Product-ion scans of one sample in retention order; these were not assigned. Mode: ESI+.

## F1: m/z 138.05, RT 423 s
msms = {68.953: 34, 71.913: 24, 80.887: 40, 81.949: 97, 94.869: 127, 95.890: 999, 97.062: 256, 97.898: 39, 103.894: 43, 107.908: 48, 109.890: 456, 111.045: 150, 117.006: 21, 119.896: 730, 120.996: 284, 125.974: 40, 135.998: 45}

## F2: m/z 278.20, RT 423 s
msms = {103.029: 26, 156.101: 65, 164.106: 29, 174.130: 469, 178.058: 21, 190.070: 42, 192.158: 37, 200.114: 29, 204.094: 81, 205.244: 24, 206.056: 23, 214.020: 45, 215.201: 34, 216.100: 55, 217.132: 31, 218.100: 125, 219.103: 48, 231.013: 57, 232.061: 214, 233.000: 42, 234.146: 100, 235.141: 36, 236.045: 244, 242.130: 72, 243.004: 31, 246.038: 47, 247.910: 48, 249.064: 27, 249.990: 96, 250.992: 23, 259.088: 32, 260.056: 999, 260.971: 137, 269.236: 20}

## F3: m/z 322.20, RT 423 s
msms = {164.106: 44, 192.200: 21, 230.003: 22, 233.125: 24, 236.133: 44, 248.227: 42, 258.269: 26, 259.154: 22, 260.173: 93, 261.203: 26, 262.227: 84, 263.269: 36, 264.201: 22, 276.111: 157, 277.140: 38, 278.091: 146, 286.042: 109, 287.159: 25, 290.081: 37, 291.277: 36, 294.228: 31, 304.187: 999, 305.056: 172}

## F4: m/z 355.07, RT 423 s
msms = {168.202: 25, 210.068: 24, 225.964: 21, 238.162: 32, 240.166: 22, 249.167: 24, 250.188: 26, 253.088: 31, 266.121: 25, 277.066: 35, 281.056: 26, 282.197: 21, 283.128: 27, 291.037: 44, 292.251: 41, 293.062: 85, 294.170: 43, 295.081: 55, 296.156: 48, 308.102: 79, 309.137: 163, 310.026: 72, 311.142: 112, 311.971: 28, 318.045: 66, 319.118: 129, 323.190: 32, 324.263: 29, 327.132: 33, 333.404: 20, 336.174: 536, 337.113: 999, 338.126: 150, 346.111: 55, 346.859: 23}

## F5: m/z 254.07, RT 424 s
msms = {87.998: 999, 98.052: 36, 102.008: 184, 106.989: 31, 113.991: 70, 115.019: 39, 115.998: 194, 129.947: 445, 136.823: 34, 138.937: 43, 144.161: 61, 145.869: 30, 147.984: 668, 158.143: 80, 161.975: 551, 163.901: 75, 170.067: 284, 175.973: 107, 179.065: 47, 179.974: 499, 188.001: 31, 189.914: 77, 194.098: 61, 195.019: 35, 208.059: 83, 208.986: 58, 209.958: 78, 211.152: 40, 212.012: 105, 218.160: 30, 220.022: 82, 221.005: 29, 222.040: 36, 235.147: 338, 236.029: 826, 237.079: 81}

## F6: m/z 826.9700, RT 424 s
msms = {406.048: 49, 409.051: 56, 514.250: 62, 526.071: 56, 544.684: 82, 545.198: 94, 579.895: 53, 610.472: 86, 611.263: 55, 616.661: 62, 621.307: 76, 654.929: 57, 662.297: 49, 690.364: 51, 696.529: 63, 709.260: 151, 722.604: 64, 726.461: 49, 736.756: 68, 738.117: 85, 746.243: 62, 747.083: 70, 754.725: 63, 764.082: 64, 773.657: 164, 777.404: 94, 782.174: 99, 788.713: 147, 790.276: 213, 792.166: 48, 795.390: 108, 796.280: 98, 804.897: 184, 808.255: 999, 809.120: 837, 810.120: 96}

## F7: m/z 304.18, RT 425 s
msms = {97.008: 244, 124.997: 32, 127.899: 64, 142.061: 195, 160.037: 34, 170.948: 254, 175.993: 33, 186.103: 38, 191.114: 30, 198.919: 32, 206.154: 90, 214.047: 34, 216.189: 59, 218.088: 55, 229.164: 37, 230.120: 96, 231.152: 33, 232.060: 41, 240.099: 55, 242.169: 66, 243.008: 40, 244.134: 117, 245.039: 227, 246.301: 51, 258.125: 177, 259.284: 78, 260.176: 192, 261.198: 81, 268.231: 66, 269.161: 51, 272.084: 50, 276.106: 42, 285.177: 135, 286.101: 999, 287.122: 369, 295.763: 39}

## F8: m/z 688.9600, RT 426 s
msms = {421.482: 37, 453.063: 39, 481.462: 35, 494.428: 53, 502.308: 54, 513.266: 40, 529.136: 55, 598.394: 38, 600.659: 51, 603.572: 45, 607.090: 58, 608.203: 46, 609.053: 69, 616.240: 48, 617.178: 63, 621.911: 38, 626.204: 87, 627.243: 131, 628.018: 56, 629.383: 64, 630.018: 58, 633.115: 33, 635.124: 31, 642.085: 35, 643.875: 87, 644.417: 55, 645.143: 152, 651.918: 195, 652.754: 69, 653.302: 99, 657.064: 64, 660.093: 66, 670.171: 999, 671.076: 717, 672.006: 74, 672.867: 44}

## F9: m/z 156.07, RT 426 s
msms = {69.952: 29, 72.929: 208, 73.958: 24, 96.035: 87, 96.903: 132, 111.104: 36, 111.958: 25, 113.004: 37, 113.902: 999, 115.096: 24, 127.994: 316, 137.903: 385, 138.932: 201}

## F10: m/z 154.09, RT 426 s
msms = {94.872: 30, 97.982: 34, 108.062: 31, 108.960: 999, 111.044: 30, 111.943: 206, 113.134: 25, 125.987: 111, 135.982: 208, 137.002: 66}

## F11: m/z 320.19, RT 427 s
msms = {162.168: 28, 175.104: 20, 202.073: 35, 204.004: 21, 214.041: 25, 216.163: 24, 218.153: 26, 220.243: 41, 230.107: 143, 230.989: 39, 234.148: 33, 235.096: 22, 246.078: 30, 248.137: 39, 256.081: 51, 258.149: 150, 259.078: 31, 260.145: 90, 261.135: 34, 261.922: 36, 274.081: 132, 275.149: 45, 276.096: 302, 277.229: 32, 278.141: 71, 284.068: 116, 285.133: 59, 288.149: 62, 290.087: 31, 292.076: 91, 292.926: 27, 296.717: 21, 297.691: 27, 302.088: 999, 303.142: 205}

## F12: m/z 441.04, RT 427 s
msms = {266.217: 22, 281.987: 24, 309.199: 36, 334.098: 23, 335.056: 23, 342.205: 24, 350.354: 24, 361.000: 47, 362.101: 23, 365.268: 25, 369.128: 38, 377.032: 48, 378.066: 73, 379.232: 69, 380.087: 53, 381.180: 27, 382.271: 25, 386.004: 38, 387.120: 26, 394.192: 65, 395.051: 90, 396.236: 89, 397.211: 138, 398.313: 29, 404.258: 118, 405.175: 177, 405.935: 23, 408.205: 37, 409.113: 53, 410.156: 23, 422.221: 829, 423.141: 999, 424.088: 175, 431.679: 22, 432.512: 28}

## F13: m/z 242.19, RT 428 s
msms = {164.104: 26, 182.139: 38, 196.074: 30, 200.133: 122, 207.042: 86, 214.021: 26, 224.138: 999, 225.177: 20}

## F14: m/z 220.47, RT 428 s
msms = {114.023: 29, 115.944: 46, 135.978: 25, 137.137: 23, 138.033: 37, 138.990: 25, 147.065: 43, 148.052: 44, 150.129: 31, 150.993: 27, 160.072: 80, 161.096: 120, 162.043: 38, 163.046: 45, 164.019: 92, 165.097: 85, 174.070: 218, 175.055: 144, 176.146: 93, 177.049: 186, 178.079: 288, 179.049: 92, 184.960: 49, 188.114: 65, 189.134: 73, 190.101: 44, 191.131: 59, 192.047: 226, 193.058: 134, 196.948: 24, 202.052: 790, 203.019: 999, 204.001: 135, 205.107: 45, 206.210: 30, 210.977: 64}

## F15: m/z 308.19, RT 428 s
msms = {133.023: 32, 162.077: 24, 202.212: 28, 208.002: 26, 213.165: 26, 216.193: 28, 220.201: 32, 221.092: 31, 222.198: 25, 228.083: 43, 230.107: 25, 232.997: 47, 234.205: 67, 236.133: 42, 238.075: 28, 240.221: 30, 244.193: 63, 246.058: 126, 247.082: 33, 248.188: 87, 250.201: 56, 261.063: 37, 262.095: 223, 263.100: 87, 264.212: 174, 265.987: 36, 272.231: 93, 273.173: 31, 276.100: 46, 277.022: 30, 280.094: 59, 281.027: 24, 289.232: 92, 290.147: 999, 291.103: 344, 298.768: 40}

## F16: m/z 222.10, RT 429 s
msms = {87.975: 80, 97.989: 119, 116.052: 321, 129.979: 396, 143.992: 114, 147.989: 282, 162.019: 23, 179.975: 23, 203.099: 38, 204.055: 999}

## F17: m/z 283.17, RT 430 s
msms = {88.876: 616, 133.008: 999, 142.012: 46, 153.140: 22, 177.041: 921, 178.123: 22, 193.240: 22, 195.014: 174, 198.134: 20, 209.149: 27, 211.115: 24, 212.224: 24, 221.078: 82, 222.146: 44, 223.041: 75, 224.131: 46, 225.248: 38, 236.151: 29, 236.989: 179, 238.097: 64, 239.115: 252, 240.099: 42, 241.066: 36, 247.019: 105, 248.035: 25, 251.120: 28, 255.151: 59, 264.123: 125, 265.105: 832, 265.976: 136, 273.739: 35}

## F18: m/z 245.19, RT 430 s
msms = {85.964: 999, 131.962: 78, 175.089: 26, 177.088: 23, 185.051: 89, 187.108: 22, 189.115: 23, 199.248: 149, 200.127: 57, 201.150: 55, 203.118: 31, 210.112: 32, 213.025: 37, 217.156: 197, 227.060: 616, 228.186: 174, 229.159: 27, 230.256: 62, 236.270: 91}

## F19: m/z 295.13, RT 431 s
msms = {119.970: 211, 166.004: 999, 194.184: 23, 232.047: 27, 234.093: 34, 235.142: 21, 248.193: 24, 249.162: 48, 250.169: 27, 251.087: 35, 259.159: 29, 263.000: 41, 276.156: 136, 277.040: 303, 278.041: 103}

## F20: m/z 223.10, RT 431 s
msms = {72.927: 20, 87.978: 82, 98.029: 161, 116.027: 371, 117.071: 40, 129.937: 457, 131.009: 64, 144.008: 140, 145.016: 24, 146.940: 25, 148.027: 265, 148.980: 51, 161.997: 29, 204.019: 999, 205.060: 314}

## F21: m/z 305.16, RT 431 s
msms = {146.028: 65, 176.113: 32, 202.105: 27, 205.048: 25, 206.123: 61, 207.188: 29, 218.113: 27, 227.078: 26, 230.204: 41, 230.981: 42, 232.098: 40, 233.179: 33, 234.173: 32, 240.961: 30, 242.227: 35, 243.038: 46, 244.149: 61, 245.026: 58, 246.126: 47, 258.159: 37, 259.085: 129, 260.146: 145, 261.133: 191, 262.057: 213, 263.127: 39, 269.124: 96, 270.104: 42, 273.244: 59, 274.154: 32, 276.076: 41, 277.090: 81, 278.336: 25, 286.221: 217, 287.129: 881, 288.112: 269, 305.158: 999}

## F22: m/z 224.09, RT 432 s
msms = {87.986: 42, 97.986: 123, 98.992: 42, 115.984: 280, 117.037: 97, 129.947: 210, 130.961: 113, 131.970: 156, 144.004: 57, 144.946: 42, 146.009: 51, 148.008: 120, 148.982: 84, 149.954: 118, 163.113: 26, 164.011: 42, 164.988: 33, 165.972: 28, 178.037: 61, 182.101: 21, 192.182: 29, 195.123: 22, 196.134: 23, 205.052: 469, 206.103: 999, 207.002: 22}

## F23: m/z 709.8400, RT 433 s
msms = {269.887: 83, 471.144: 37, 490.715: 86, 523.304: 92, 537.573: 79, 554.215: 39, 587.352: 37, 591.217: 72, 602.440: 39, 606.559: 66, 609.210: 53, 612.212: 35, 629.092: 60, 638.280: 71, 644.007: 38, 646.209: 34, 646.917: 94, 647.838: 78, 648.458: 43, 655.503: 95, 656.418: 116, 663.102: 40, 664.459: 87, 665.128: 163, 666.178: 124, 667.025: 74, 670.160: 35, 672.927: 120, 674.214: 156, 675.014: 89, 685.415: 95, 689.025: 55, 691.133: 999, 692.128: 601, 693.299: 196, 694.281: 44}

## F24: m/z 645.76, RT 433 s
msms = {245.294: 35, 361.141: 35, 406.361: 29, 416.348: 31, 457.437: 32, 478.537: 28, 518.250: 33, 518.911: 40, 525.029: 43, 535.131: 45, 538.123: 55, 547.977: 46, 558.523: 40, 563.118: 53, 565.288: 28, 566.048: 32, 581.006: 52, 583.141: 111, 583.862: 48, 585.070: 116, 595.954: 31, 599.305: 34, 600.298: 51, 601.235: 83, 601.755: 79, 602.316: 101, 609.155: 150, 610.153: 136, 610.982: 82, 614.016: 33, 627.066: 999, 628.254: 655, 629.325: 29, 633.289: 58, 636.109: 33, 636.721: 84}

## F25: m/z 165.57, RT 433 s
msms = {80.970: 37, 82.004: 60, 85.979: 148, 94.892: 38, 96.001: 20, 97.887: 22, 104.896: 112, 106.905: 24, 109.028: 200, 109.965: 145, 111.013: 37, 112.005: 78, 118.978: 65, 119.907: 188, 121.044: 209, 122.053: 104, 123.012: 312, 123.929: 490, 125.000: 54, 128.064: 801, 129.012: 346, 134.034: 21, 137.082: 450, 137.896: 506, 139.001: 37, 145.005: 42, 146.998: 999, 147.965: 732, 149.056: 157, 157.069: 65}

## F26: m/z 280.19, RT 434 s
msms = {178.210: 34, 206.137: 47, 208.101: 33, 215.138: 87, 216.035: 23, 218.198: 68, 220.121: 62, 222.078: 36, 222.957: 21, 234.023: 146, 235.114: 22, 236.001: 113, 238.164: 41, 244.086: 72, 244.902: 26, 248.024: 80, 249.139: 76, 252.050: 61, 262.015: 999, 263.141: 98, 271.162: 48, 280.193: 202}

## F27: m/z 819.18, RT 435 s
msms = {248.845: 74, 346.948: 139, 419.054: 113, 464.929: 89, 512.162: 83, 536.107: 303, 541.177: 128, 553.261: 120, 589.313: 95, 592.315: 117, 619.595: 109, 627.863: 156, 629.164: 83, 631.228: 71, 635.702: 293, 645.331: 154, 667.247: 136, 670.616: 70, 673.169: 78, 681.303: 90, 683.055: 91, 684.334: 95, 721.076: 106, 729.148: 100, 730.252: 140, 730.905: 110, 739.015: 267, 740.919: 143, 754.829: 180, 757.144: 106, 765.033: 536, 773.871: 70, 775.253: 373, 782.960: 120, 800.445: 910, 801.379: 999}

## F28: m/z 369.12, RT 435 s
msms = {219.130: 26, 238.210: 20, 239.188: 24, 269.033: 22, 287.095: 21, 295.002: 25, 296.333: 27, 305.216: 22, 306.153: 37, 307.212: 61, 308.138: 38, 309.060: 38, 310.186: 23, 311.298: 22, 322.172: 48, 323.137: 116, 324.214: 80, 325.231: 75, 326.167: 37, 332.217: 59, 333.025: 110, 334.011: 27, 336.114: 24, 337.016: 64, 337.804: 20, 340.356: 32, 341.299: 24, 350.076: 442, 351.112: 999, 352.009: 198, 359.842: 43, 369.121: 74}

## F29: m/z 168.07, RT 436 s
msms = {81.017: 20, 97.925: 43, 109.014: 26, 112.049: 29, 121.976: 32, 123.907: 37, 124.885: 29, 126.009: 999, 136.089: 22, 138.079: 37, 140.004: 89, 149.971: 412, 150.961: 96}

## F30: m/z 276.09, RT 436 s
msms = {154.111: 27, 172.081: 49, 174.052: 32, 176.047: 32, 186.090: 38, 190.006: 99, 191.997: 24, 194.022: 42, 202.208: 35, 203.175: 56, 213.137: 23, 214.136: 47, 215.073: 60, 216.066: 95, 217.080: 43, 218.150: 42, 220.174: 24, 230.170: 196, 231.197: 78, 232.082: 142, 233.232: 52, 234.187: 118, 240.220: 64, 241.153: 40, 244.121: 45, 245.146: 81, 246.141: 28, 246.978: 46, 248.308: 72, 252.882: 24, 257.151: 185, 258.126: 999, 259.060: 102, 260.314: 28, 261.142: 41, 267.139: 36}

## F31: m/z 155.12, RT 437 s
msms = {69.887: 23, 72.932: 992, 82.969: 37, 85.025: 44, 93.049: 88, 94.960: 231, 97.070: 153, 99.033: 35, 109.101: 247, 110.078: 59, 111.013: 106, 112.095: 69, 112.906: 304, 114.011: 110, 122.975: 60, 124.898: 41, 127.023: 316, 134.911: 23, 136.898: 999, 138.092: 65, 146.995: 22}

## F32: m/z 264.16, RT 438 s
msms = {100.030: 24, 142.969: 96, 164.161: 29, 178.104: 38, 190.168: 41, 193.168: 31, 194.210: 20, 202.133: 41, 204.144: 122, 205.041: 47, 208.096: 43, 218.118: 149, 219.155: 35, 220.127: 114, 222.055: 67, 228.139: 42, 232.104: 47, 235.136: 23, 236.189: 40, 246.025: 999, 247.104: 141, 249.221: 39, 254.910: 45}

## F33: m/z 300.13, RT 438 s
msms = {155.012: 111, 185.000: 27, 214.042: 24, 224.088: 24, 225.235: 29, 226.043: 24, 235.974: 36, 238.223: 34, 239.204: 49, 240.056: 78, 242.122: 20, 253.099: 45, 254.107: 999, 255.076: 109, 256.117: 172, 258.102: 24, 264.042: 82, 264.916: 32, 268.068: 31, 272.143: 60, 281.086: 133, 282.060: 712, 283.050: 213, 290.307: 21}

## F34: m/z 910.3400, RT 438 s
msms = {277.201: 135, 319.347: 112, 332.103: 83, 456.197: 104, 484.386: 139, 533.824: 75, 566.083: 120, 610.286: 102, 615.769: 124, 646.737: 92, 682.299: 82, 695.311: 179, 714.310: 270, 719.030: 85, 732.974: 277, 738.230: 87, 749.852: 126, 757.833: 88, 768.358: 145, 776.148: 88, 779.167: 90, 784.087: 87, 794.652: 173, 800.627: 142, 819.416: 158, 828.250: 179, 848.402: 161, 857.071: 213, 861.948: 138, 866.561: 202, 870.326: 160, 874.266: 181, 888.445: 242, 891.600: 597, 892.420: 999, 893.371: 90}

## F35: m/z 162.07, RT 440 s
msms = {118.871: 446, 119.932: 999, 126.085: 20, 134.129: 73, 137.946: 26, 144.158: 111, 145.143: 22}

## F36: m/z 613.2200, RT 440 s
msms = {281.290: 50, 340.092: 25, 359.160: 27, 394.904: 21, 430.204: 24, 445.348: 22, 494.355: 23, 505.781: 25, 515.301: 32, 531.232: 26, 533.273: 25, 538.087: 24, 539.156: 32, 540.202: 24, 551.212: 71, 552.154: 25, 553.103: 38, 560.030: 26, 567.020: 68, 567.687: 28, 568.324: 93, 569.199: 87, 570.367: 42, 576.320: 35, 577.040: 109, 578.299: 59, 585.317: 44, 587.235: 27, 594.153: 105, 595.180: 999, 596.004: 155, 596.793: 60, 600.770: 27, 603.996: 81}

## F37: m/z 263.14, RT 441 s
msms = {115.959: 151, 120.071: 46, 161.047: 42, 175.020: 24, 200.098: 30, 201.112: 77, 202.990: 53, 204.070: 70, 206.084: 27, 214.154: 22, 215.015: 30, 216.993: 158, 218.151: 40, 219.080: 135, 220.113: 47, 220.994: 127, 227.201: 32, 228.067: 23, 230.982: 97, 232.183: 32, 233.025: 63, 235.162: 101, 244.206: 107, 245.073: 999, 246.126: 159, 254.185: 37}

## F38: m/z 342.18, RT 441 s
msms = {200.110: 42, 214.244: 23, 223.147: 27, 251.019: 98, 254.073: 20, 265.034: 22, 267.065: 21, 269.083: 999, 270.157: 29, 274.099: 32, 280.283: 24, 281.161: 45, 282.046: 85, 283.108: 42, 288.003: 21, 296.018: 129, 297.067: 283, 298.125: 300, 300.090: 342, 305.251: 24, 306.047: 110, 307.101: 76, 310.062: 50, 314.168: 45, 323.133: 65, 324.139: 905, 325.019: 216}

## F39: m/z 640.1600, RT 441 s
msms = {325.212: 43, 356.140: 34, 432.205: 55, 440.256: 36, 499.918: 42, 507.246: 43, 524.079: 45, 524.894: 34, 527.059: 31, 542.255: 55, 544.452: 31, 547.138: 52, 559.249: 33, 560.257: 48, 560.996: 58, 577.236: 46, 578.251: 33, 579.971: 31, 581.378: 29, 587.273: 39, 594.119: 55, 595.227: 115, 596.146: 257, 597.243: 53, 603.077: 64, 604.142: 206, 605.087: 122, 608.293: 44, 608.981: 46, 611.147: 45, 618.414: 56, 621.204: 387, 622.120: 999, 623.235: 303, 630.635: 170, 631.446: 52}

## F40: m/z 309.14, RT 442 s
msms = {164.096: 24, 178.210: 25, 179.063: 23, 190.165: 22, 207.110: 26, 220.012: 21, 221.194: 26, 222.051: 34, 231.112: 21, 236.176: 27, 240.182: 34, 244.074: 59, 245.188: 36, 246.092: 29, 247.104: 106, 248.138: 118, 249.221: 55, 250.251: 32, 262.149: 91, 263.177: 120, 264.186: 101, 265.098: 999, 266.126: 45, 272.139: 30, 273.176: 74, 274.174: 21, 276.184: 21, 277.002: 33, 281.248: 58, 290.205: 370, 291.112: 945, 292.008: 172, 299.983: 44}

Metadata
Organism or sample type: Spheciospongia vesparium
Instrument: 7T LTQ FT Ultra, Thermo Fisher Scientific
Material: seawater dissolved organic matter extract
Setting: near-shore hard bottom reef
Method: reverse phase LC, positive ESI, FT-ICR
Treatment: exhalent seawater
Study: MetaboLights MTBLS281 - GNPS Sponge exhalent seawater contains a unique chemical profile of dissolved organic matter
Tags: Coral reef sea water
MassIVE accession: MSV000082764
